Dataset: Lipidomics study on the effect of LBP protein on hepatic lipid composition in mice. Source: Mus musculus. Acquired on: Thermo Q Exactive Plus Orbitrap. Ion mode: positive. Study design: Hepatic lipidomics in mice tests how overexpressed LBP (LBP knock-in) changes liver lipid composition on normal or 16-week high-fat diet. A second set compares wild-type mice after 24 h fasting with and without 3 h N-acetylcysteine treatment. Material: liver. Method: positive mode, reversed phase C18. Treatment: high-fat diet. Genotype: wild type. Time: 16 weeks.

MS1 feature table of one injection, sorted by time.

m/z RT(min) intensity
663.5709 11.64 1.3e6
876.8060 11.64 6.2e5
874.7895 11.64 5.1e5
881.7601 11.64 3.3e5
903.8230 11.64 2.9e5
904.8359 11.64 2.8e5
692.6233 11.64 2.7e5
879.7448 11.64 2.7e5
902.8211 11.64 2.5e5
850.7891 11.64 2.2e5
761.4645 11.64 2.0e5
776.6206 11.64 2.0e5
825.7772 11.64 1.9e5
678.5813 11.64 1.9e5
879.8233 11.64 1.8e5
754.5773 11.64 1.8e5
258.0987 11.64 1.7e5
436.3440 11.64 1.7e5
219.1755 11.64 1.5e5
328.3223 11.64 1.4e5
330.3017 11.64 1.3e5
344.2294 11.64 1.2e5
295.2646 11.64 1.2e5
452.3970 11.64 1.1e5
408.3707 11.64 1.1e5
239.2018 11.64 1.0e5
768.5556 11.68 2.1e6
790.5374 11.68 8.1e5
858.5251 11.68 2.7e5
774.5961 11.68 1.3e5
868.4801 11.68 1.2e5
852.5085 11.68 1.1e5
665.5155 11.71 1.1e6
1147.3340 11.71 6.3e5
717.5465 11.71 5.4e5
1146.3329 11.71 4.8e5
681.4895 11.71 4.2e5
712.5915 11.71 3.0e5
822.6054 11.71 2.3e5
733.5220 11.71 1.4e5
818.5712 11.73 8.1e5
840.5529 11.73 3.6e5
1174.3457 11.73 1.9e5
686.5762 11.75 2.1e6
707.5053 11.75 1.1e6
714.6085 11.75 3.8e5
614.5521 11.75 3.6e5
592.5701 11.75 2.8e5
848.6582 11.75 2.7e5
824.6576 11.75 2.1e5
640.5670 11.75 1.3e5
778.6212 11.77 1.1e6
756.6391 11.77 5.9e5
761.6568 11.77 2.4e5
738.6287 11.77 1.2e5
1484.9282 11.82 8.5e5
1506.9101 11.82 7.2e5
775.9412 11.82 7.0e5
1501.9554 11.82 2.9e5
864.6528 11.82 1.9e5
776.6200 11.82 1.7e5
761.9413 11.82 1.2e5
478.3916 11.82 1.0e5
889.6435 11.84 1.1e5
840.6524 11.87 1.1e6
821.6554 11.87 6.4e5
831.6994 11.87 4.8e5
648.5604 11.87 1.6e5
862.6343 11.87 1.3e5
853.6820 11.87 1.2e5
662.5761 11.89 2.8e6
683.5056 11.89 1.0e6
690.6083 11.89 4.9e5
653.5157 11.89 2.7e5
603.4997 11.91 8.8e5
805.6833 11.91 7.5e5
802.6363 11.91 6.6e5
804.5937 11.91 5.6e5
598.5442 11.91 3.9e5
827.6665 11.91 2.2e5
619.4737 11.91 2.1e5
816.5535 11.91 1.3e5
1281.8489 11.91 1.0e5
795.6396 11.94 2.1e6
780.5947 11.94 1.8e6
772.5897 11.94 9.6e5
802.5765 11.94 5.6e5
866.6686 11.94 3.5e5
863.6286 11.94 3.2e5
794.5712 11.94 3.1e5
824.5585 11.94 2.5e5
826.5763 11.94 2.1e5
649.5207 11.94 1.6e5
931.6160 11.94 1.2e5
1265.8524 11.94 1.1e5
596.6014 11.96 2.7e5
629.5157 11.98 7.9e5
748.6261 11.98 7.4e5
624.5604 11.98 4.4e5
645.4902 11.98 1.9e5
565.5699 12.03 1.7e5
568.5696 12.03 1.0e5
850.6734 12.06 1.4e5
691.5317 12.08 2.6e6
686.5766 12.08 1.6e6
799.6739 12.08 9.1e5
707.5058 12.08 7.7e5
714.6090 12.08 2.8e5
774.6404 12.08 2.5e5
821.6556 12.08 2.0e5
738.6293 12.08 1.6e5
717.5446 12.08 1.4e5
1233.7373 12.08 1.1e5
567.6219 12.10 6.3e5
581.6378 12.10 5.9e5
824.6578 12.10 5.0e5
502.4988 12.10 4.6e5
538.5702 12.10 4.2e5
1206.7998 12.10 3.3e5
524.5546 12.10 2.8e5
1211.7545 12.10 2.7e5
1189.7728 12.10 1.8e5
601.5230 12.10 1.8e5
782.6101 12.13 4.3e5
743.5842 12.13 2.1e5
288.9233 12.15 5.7e5
693.5469 12.17 2.4e6
688.5918 12.17 1.8e6
709.5212 12.17 7.8e5
520.5117 12.17 5.2e5
304.8959 12.17 2.7e5
716.6242 12.17 2.5e5
220.9357 12.17 2.4e5
655.5314 12.17 1.6e5
301.1421 12.17 1.5e5
356.9110 12.17 1.4e5
548.5067 12.17 1.3e5
650.5763 12.17 1.2e5
295.9579 12.17 1.1e5
785.2371 12.20 1.2e6
380.2159 12.20 1.3e5
216.9239 12.20 1.1e5
277.9117 12.20 1.0e5
602.5520 12.22 3.4e5
580.5695 12.22 2.2e5
798.6055 12.22 1.5e5
562.5587 12.22 1.4e5
424.8990 12.22 1.3e5
226.9527 12.24 5.0e5
806.6108 12.24 1.2e5
858.7649 12.26 1.5e5
885.7921 12.26 1.3e5
824.6211 12.26 1.3e5
780.5952 12.29 1.0e6
480.5167 12.29 9.4e5
802.5770 12.29 3.1e5
730.5781 12.29 3.0e5
413.2684 12.29 2.2e5
824.5593 12.29 1.7e5
850.6800 12.29 1.3e5
752.5629 12.29 1.2e5
828.6972 12.29 1.2e5
800.6565 12.31 1.2e5
824.6636 12.33 3.4e5
625.5209 12.33 1.4e5
802.6825 12.36 2.7e5
785.5725 12.36 2.2e5
770.6541 12.36 1.8e5
972.7392 12.36 1.3e5
805.6716 12.36 1.3e5
790.6352 12.38 1.9e6
769.5995 12.38 7.9e5
764.6441 12.38 5.6e5
829.7299 12.38 1.2e5
903.6584 12.40 1.5e6
607.4733 12.40 1.2e6
551.5058 12.40 6.6e5
836.1713 12.40 5.7e5
971.6475 12.40 4.5e5
913.6124 12.40 3.6e5
812.6194 12.40 3.5e5
897.6397 12.40 3.4e5
842.6687 12.40 3.4e5
893.6277 12.40 3.3e5
933.6383 12.40 3.1e5
426.3210 12.40 2.8e5
659.4852 12.40 2.3e5
1039.6332 12.40 1.8e5
981.6005 12.40 1.5e5
912.6073 12.40 1.5e5
357.3019 12.40 1.2e5
586.5433 12.43 2.4e6
851.6434 12.43 9.3e5
1186.0245 12.43 8.6e5
203.4187 12.43 5.0e5
795.6137 12.43 3.5e5
203.4248 12.43 2.9e5
203.6696 12.43 2.6e5
792.6747 12.43 1.9e5
904.8348 12.43 1.6e5
